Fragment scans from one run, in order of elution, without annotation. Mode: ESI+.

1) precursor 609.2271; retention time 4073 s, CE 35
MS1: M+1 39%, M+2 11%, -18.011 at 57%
{"Mz": [592.3821, 591.3226, 590.4651, 581.4020, 576.3823, 573.3744, 564.4661, 563.2617, 556.2810, 549.4488, 547.4540, 536.4047, 528.2704, 483.2426, 480.3987, 466.2858, 465.1683, 462.3125], "int": [12, 100, 18, 14, 7, 10, 11, 19, 10, 7, 8, 8, 9, 30, 7, 12, 6, 6]}

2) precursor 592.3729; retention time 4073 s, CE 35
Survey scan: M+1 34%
{"Mz": [576.4172, 575.3122, 565.4774, 561.5147, 560.5527, 558.2812, 557.3322, 542.4796, 530.3654, 482.2842, 466.3223, 448.2264, 447.2382, 345.3186, 313.3592, 312.2865, 248.1587, 177.0843], "int": [3, 16, 2, 30, 100, 4, 3, 4, 3, 4, 3, 3, 5, 4, 3, 3, 3, 4]}

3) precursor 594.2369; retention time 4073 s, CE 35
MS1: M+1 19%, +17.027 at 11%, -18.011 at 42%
{"Mz": [576.2960, 575.2977, 565.3600, 562.6177, 561.5070, 560.8496, 558.3167, 557.2484, 547.3151, 540.2770, 530.3214, 482.2297, 466.3452, 465.1492, 448.2205, 447.1895, 446.2307, 429.2653], "int": [23, 49, 7, 31, 100, 8, 8, 10, 10, 7, 7, 18, 9, 5, 12, 17, 7, 7]}

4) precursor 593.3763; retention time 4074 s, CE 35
{"Mz": [576.4111, 575.2879, 565.3342, 561.4926, 560.4846, 558.3533, 557.3403, 542.4016, 530.3500, 482.3049, 466.4508, 448.2924, 447.2239, 429.2971, 367.4034, 345.3192, 313.3116, 312.3033], "int": [4, 19, 4, 40, 100, 3, 4, 3, 3, 7, 3, 3, 5, 3, 3, 3, 3, 3]}

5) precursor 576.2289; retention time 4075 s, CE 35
{"Mz": [559.3782, 558.3369, 557.3165, 548.3599, 547.2740, 540.3104, 539.1838, 530.3284, 529.2292, 477.2056, 464.2580, 447.1722, 446.2863, 445.1507, 431.3256, 429.2687, 405.3025, 401.2789], "int": [20, 100, 97, 47, 84, 15, 25, 23, 16, 28, 16, 14, 16, 13, 22, 19, 22, 73]}

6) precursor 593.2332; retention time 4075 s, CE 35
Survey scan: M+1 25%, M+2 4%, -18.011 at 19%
{"Mz": [576.3582, 575.3024, 565.3763, 562.5433, 561.4435, 558.3659, 557.3229, 548.2773, 547.2725, 531.3301, 530.3566, 512.3813, 482.3145, 466.3092, 448.2906, 447.2905, 446.2423, 429.2339], "int": [24, 44, 9, 25, 100, 12, 9, 6, 8, 6, 10, 6, 16, 9, 9, 19, 8, 8]}

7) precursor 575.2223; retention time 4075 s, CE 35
{"Mz": [565.8209, 558.3087, 557.2798, 547.3878, 540.3298, 539.3286, 529.3849, 519.3329, 512.3036, 501.1901, 464.2545, 457.3558, 447.1967, 446.0594, 431.3843, 429.1473, 403.3127, 399.2844], "int": [6, 10, 100, 93, 6, 21, 12, 9, 7, 5, 13, 10, 7, 11, 6, 11, 8, 4]}

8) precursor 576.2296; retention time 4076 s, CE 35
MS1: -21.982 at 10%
{"Mz": [559.3991, 558.3174, 557.2662, 548.2784, 547.3176, 540.2695, 539.3020, 530.3757, 477.2126, 464.2620, 459.1586, 457.3069, 447.1807, 431.1954, 429.2764, 405.1757, 401.3329, 400.2513], "int": [18, 100, 95, 45, 90, 19, 22, 20, 25, 24, 12, 16, 14, 28, 13, 17, 64, 12]}

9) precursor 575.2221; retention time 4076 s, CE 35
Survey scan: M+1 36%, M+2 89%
{"Mz": [565.6306, 558.3171, 557.2966, 547.2457, 540.2661, 539.2241, 529.3441, 519.4601, 512.2648, 464.2899, 457.3452, 447.3052, 446.2616, 431.2299, 429.4219, 411.3220, 403.0574, 399.2865], "int": [5, 10, 98, 100, 7, 20, 17, 9, 7, 18, 8, 5, 6, 6, 10, 4, 6, 5]}

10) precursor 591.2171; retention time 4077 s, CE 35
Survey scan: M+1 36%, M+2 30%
{"Mz": [574.2645, 573.1469, 563.3630, 560.5377, 556.3438, 555.3964, 547.4056, 546.5978, 545.5107, 529.3505, 528.3805, 485.3681, 445.2842, 444.3660, 421.1107, 403.0931, 374.8148, 292.1163], "int": [20, 100, 11, 8, 22, 9, 17, 11, 13, 12, 18, 10, 55, 14, 25, 32, 8, 20]}

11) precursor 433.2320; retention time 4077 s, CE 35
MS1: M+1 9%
{"Mz": [416.2068, 415.3217, 414.3390, 401.2957, 398.3076, 383.2403, 314.2115, 307.2509, 304.2553, 290.1801, 289.0967, 287.2055, 275.1871, 261.2153, 178.1132], "int": [6, 100, 4, 24, 2, 3, 3, 23, 4, 3, 10, 4, 4, 8, 4]}

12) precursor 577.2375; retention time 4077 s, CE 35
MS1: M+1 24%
{"Mz": [562.4245, 561.3284, 560.3389, 544.3751, 543.2971, 542.2935, 532.2691, 525.3349, 519.4785, 515.3160, 497.3536, 450.3076, 449.2443, 432.3001, 431.2546, 430.1732, 403.2425, 371.2820], "int": [17, 63, 100, 15, 46, 22, 16, 13, 9, 21, 11, 11, 28, 9, 16, 11, 8, 17]}

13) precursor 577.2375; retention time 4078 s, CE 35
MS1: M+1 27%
{"Mz": [562.3269, 561.3223, 560.3505, 544.2763, 543.3203, 542.3178, 532.3372, 525.2712, 519.4844, 515.3265, 514.4201, 497.3505, 450.3519, 449.2787, 448.2191, 431.3309, 403.3076, 371.3098], "int": [11, 52, 100, 11, 42, 25, 10, 12, 9, 21, 10, 10, 9, 28, 8, 18, 11, 12]}

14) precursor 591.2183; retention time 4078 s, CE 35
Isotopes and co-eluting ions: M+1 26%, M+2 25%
{"Mz": [574.2247, 573.2383, 560.6082, 556.1463, 555.1816, 547.4197, 545.3231, 529.2449, 528.3679, 485.4305, 462.3421, 445.2245, 427.3192, 421.2353, 403.1880, 375.1609, 358.2398, 292.1311], "int": [16, 100, 8, 12, 10, 24, 19, 12, 14, 7, 9, 60, 8, 23, 33, 12, 7, 17]}

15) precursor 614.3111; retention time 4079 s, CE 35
{"Mz": [600.4699, 598.5925, 596.2601, 595.2730, 582.3549, 581.6326, 579.5193, 578.3810, 567.4616, 552.2994, 551.2712, 550.2818, 533.4415, 531.1957, 496.1380, 467.2849, 453.1116, 402.4561], "int": [7, 10, 58, 40, 100, 21, 13, 7, 8, 8, 7, 6, 10, 8, 7, 10, 15, 7]}

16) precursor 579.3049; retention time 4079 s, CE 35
{"Mz": [562.3667, 561.3892, 560.3948, 551.4731, 544.2790, 543.3351, 542.3185, 535.6039, 533.4016, 525.3519, 519.4249, 516.3582, 515.3287, 450.3392, 449.2769, 432.2784, 431.3146, 371.1813], "int": [34, 100, 66, 14, 27, 39, 16, 19, 16, 15, 15, 19, 20, 22, 26, 13, 19, 39]}

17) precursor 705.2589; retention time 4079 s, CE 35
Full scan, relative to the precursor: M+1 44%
{"Mz": [687.4766, 686.4718, 677.4456, 640.3043, 588.1811, 576.2533, 559.2874, 558.3000, 548.2842, 547.2018, 507.4384, 431.3732, 397.3410, 379.2126, 378.1006, 361.3185, 302.3034, 275.2452], "int": [50, 39, 14, 11, 18, 100, 11, 12, 13, 23, 16, 47, 83, 23, 11, 23, 11, 47]}

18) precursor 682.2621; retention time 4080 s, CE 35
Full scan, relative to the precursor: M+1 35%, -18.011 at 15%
{"Mz": [672.6177, 669.5328, 664.4308, 663.4011, 638.3536, 637.4445, 623.4333, 606.9071, 592.6031, 574.2778, 573.5899, 562.2455, 549.7767, 535.5057, 534.4391, 522.2934, 390.2005, 301.1279], "int": [46, 18, 100, 100, 38, 19, 33, 32, 20, 25, 39, 31, 17, 34, 29, 20, 64, 29]}

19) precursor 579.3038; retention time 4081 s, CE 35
{"Mz": [562.3444, 561.3505, 560.3209, 544.4294, 543.3715, 542.3178, 533.3684, 532.3543, 519.5076, 516.2961, 515.3578, 514.3875, 497.3321, 450.3894, 449.3121, 431.3190, 371.2697, 242.1188], "int": [29, 83, 100, 22, 54, 22, 13, 13, 17, 11, 23, 11, 11, 15, 26, 17, 27, 13]}

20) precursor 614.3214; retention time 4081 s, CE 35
{"Mz": [604.4805, 599.2636, 597.4775, 596.4284, 595.5721, 582.2581, 567.3099, 549.6354, 541.1973, 540.3923, 485.1243, 467.2957, 455.2886, 453.1404, 419.2301, 416.8539, 402.3823, 278.2779], "int": [9, 6, 12, 45, 50, 100, 11, 6, 8, 10, 19, 6, 6, 14, 7, 6, 9, 7]}

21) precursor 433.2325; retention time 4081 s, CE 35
{"Mz": [424.6611, 416.3072, 415.2555, 401.3038, 383.2831, 373.1887, 315.2368, 314.2646, 307.1207, 304.2643, 290.2230, 289.2349, 287.2932, 275.2674, 271.1399, 261.2113, 178.0978], "int": [2, 11, 100, 27, 4, 3, 3, 3, 26, 14, 4, 12, 3, 5, 3, 7, 4]}

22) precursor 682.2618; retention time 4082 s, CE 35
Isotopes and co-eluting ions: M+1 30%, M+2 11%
{"Mz": [664.5794, 663.6638, 651.6200, 642.0408, 638.4615, 637.4378, 635.5867, 604.5493, 600.0174, 573.8379, 550.1722, 534.3678, 477.2139, 476.3272, 406.2476, 390.2758, 308.2372, 302.2336], "int": [28, 100, 14, 17, 19, 20, 41, 12, 17, 26, 28, 69, 16, 16, 16, 22, 15, 20]}

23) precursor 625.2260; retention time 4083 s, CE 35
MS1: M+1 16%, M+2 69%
{"Mz": [608.4240, 607.2314, 606.3751, 592.3608, 591.3469, 580.4106, 579.4433, 564.3746, 535.3799, 534.4436, 495.5625, 487.1678, 480.2254, 477.2342, 476.4128, 451.1036, 437.2598, 421.1509], "int": [17, 86, 16, 31, 100, 8, 12, 8, 10, 8, 11, 11, 10, 14, 7, 7, 14, 11]}

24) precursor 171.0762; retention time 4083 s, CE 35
{"Mz": [156.1266, 154.0580, 153.0297, 142.9677, 141.0111, 135.0482, 129.9240, 128.9359, 126.9964, 125.1236, 112.9859, 110.9889, 108.9513, 95.1212, 89.0537, 83.0281, 72.9590, 71.9850], "int": [7, 9, 56, 40, 4, 6, 100, 14, 3, 5, 7, 10, 6, 5, 88, 3, 4, 9]}

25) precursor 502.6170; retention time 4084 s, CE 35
{"Mz": [493.2459, 485.4095, 484.5435, 470.4793, 464.5151, 461.2903, 458.4759, 450.1717, 448.3759, 441.2795, 439.2497, 429.3807, 412.3318, 355.4407, 322.2572, 308.1339, 290.2346, 283.7647], "int": [18, 55, 100, 23, 17, 24, 28, 13, 15, 17, 17, 22, 18, 19, 24, 17, 15, 15]}

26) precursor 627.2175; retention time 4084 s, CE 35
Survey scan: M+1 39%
{"Mz": [610.2463, 609.2878, 608.2192, 593.3178, 592.3206, 591.3841, 590.4935, 581.3562, 567.2683, 564.3635, 563.2962, 562.1384, 553.5167, 536.3653, 488.7181, 461.2712, 452.1828, 443.2012], "int": [7, 91, 23, 100, 31, 6, 6, 99, 17, 48, 14, 14, 11, 53, 16, 14, 8, 24]}

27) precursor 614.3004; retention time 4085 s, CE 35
{"Mz": [604.8975, 596.4854, 595.4423, 582.8310, 582.1781, 581.3925, 576.6951, 567.2966, 564.4483, 540.7276, 539.3899, 533.5034, 467.1892, 455.3456, 454.5443, 452.8853, 417.0238, 356.1619], "int": [12, 66, 91, 16, 100, 24, 13, 11, 11, 12, 10, 10, 24, 13, 10, 23, 10, 10]}

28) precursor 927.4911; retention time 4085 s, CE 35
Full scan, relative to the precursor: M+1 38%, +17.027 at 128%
{"Mz": [915.9387, 910.0955, 908.4689, 891.5631, 890.5272, 882.7695, 871.3851, 854.7571, 829.6835, 808.6780, 798.7394, 797.5688, 735.3431, 732.5554, 714.0977, 618.4990, 585.5195, 502.2349], "int": [94, 42, 65, 40, 67, 59, 68, 85, 49, 65, 82, 56, 100, 49, 49, 37, 70, 37]}

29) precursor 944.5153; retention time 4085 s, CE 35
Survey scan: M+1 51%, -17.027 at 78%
{"Mz": [927.7052, 926.6512, 925.5731, 923.2889, 921.9109, 914.4908, 908.6093, 900.0208, 884.8614, 880.3920, 850.8986, 837.5211, 815.5176, 797.6168, 712.2875, 673.3901, 635.4233, 618.2737], "int": [15, 16, 53, 31, 13, 100, 10, 11, 26, 11, 11, 17, 19, 10, 11, 12, 17, 11]}

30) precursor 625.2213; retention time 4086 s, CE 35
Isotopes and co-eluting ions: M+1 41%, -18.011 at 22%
{"Mz": [608.2254, 607.2556, 606.2065, 593.5132, 592.3795, 591.3769, 589.1086, 588.4050, 573.4306, 535.4086, 496.2694, 486.5265, 477.4795, 466.1653, 452.2575, 437.1138, 327.2629, 257.0737], "int": [9, 100, 15, 30, 79, 74, 11, 8, 13, 17, 12, 11, 9, 9, 13, 27, 10, 9]}

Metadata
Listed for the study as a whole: Petroselinum crispum, blank sample
Mass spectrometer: LTQ-FT (Thermo Fisher Scientific)
Sample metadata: organism: Petroselinum crispum; cultivar: Paramount; treatment: cultivation shelf grown; tissue: root
Study: LC-MS analysis of parsley
Repository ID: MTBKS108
